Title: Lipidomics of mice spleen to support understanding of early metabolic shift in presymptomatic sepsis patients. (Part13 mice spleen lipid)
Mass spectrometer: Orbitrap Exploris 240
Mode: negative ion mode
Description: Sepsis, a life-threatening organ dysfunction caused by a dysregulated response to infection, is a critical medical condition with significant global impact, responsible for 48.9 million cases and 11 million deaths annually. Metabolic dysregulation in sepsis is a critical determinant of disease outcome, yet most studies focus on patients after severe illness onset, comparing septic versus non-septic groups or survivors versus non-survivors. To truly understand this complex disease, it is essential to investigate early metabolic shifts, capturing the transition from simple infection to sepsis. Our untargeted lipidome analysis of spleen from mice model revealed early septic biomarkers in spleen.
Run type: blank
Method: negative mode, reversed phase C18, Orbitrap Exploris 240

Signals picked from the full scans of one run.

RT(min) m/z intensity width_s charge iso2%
21.04 1080.782 9.4e4 3 - -
21.04 620.845 9.2e4 4 - -
21.04 968.807 8.6e4 3 - -
21.04 980.777 8.3e4 8 - -
21.04 852.819 7.7e4 5 - -
21.04 778.816 7.5e4 5 - -
21.04 996.758 7.3e4 7 - -
21.04 637.834 7.1e4 13 - -
21.04 1132.799 6.7e4 5 - -
21.04 682.815 6.6e4 7 - -
21.04 264.934 6.4e4 8 - -
21.04 746.799 5.9e4 4 - -
21.04 976.761 5.8e4 7 - -
21.05 378.918 7.3e5 11 - -
21.05 446.905 4.4e5 9 - -
21.05 598.854 2.0e5 7 - -
21.05 254.917 1.9e5 8 - -
21.05 332.922 1.5e5 5 - -
21.05 628.873 1.4e5 11 - -
21.05 458.879 1.2e5 3 - -
21.05 526.866 1.0e5 6 - -
21.05 934.784 9.8e4 9 - -
21.05 640.841 9.4e4 9 - -
21.05 552.858 7.0e4 7 - -
21.05 944.746 6.5e4 6 - -
21.05 846.800 6.5e4 7 - -
21.06 848.810 1.2e5 9 1 -
21.06 322.904 1.2e5 8 - -
21.06 708.827 1.2e5 9 - -
21.06 928.773 1.2e5 7 - -
21.06 986.791 7.5e4 6 - -
21.06 758.831 7.3e4 9 - -
21.06 882.774 6.6e4 6 - -
21.06 680.883 6.5e4 7 - -
21.06 233.931 5.8e4 13 - -
21.07 310.931 4.0e5 16 - -
21.07 420.841 1.4e5 19 - -
21.07 530.867 1.2e5 10 - -
21.07 462.879 1.1e5 5 - -
21.07 228.964 1.0e5 13 - -
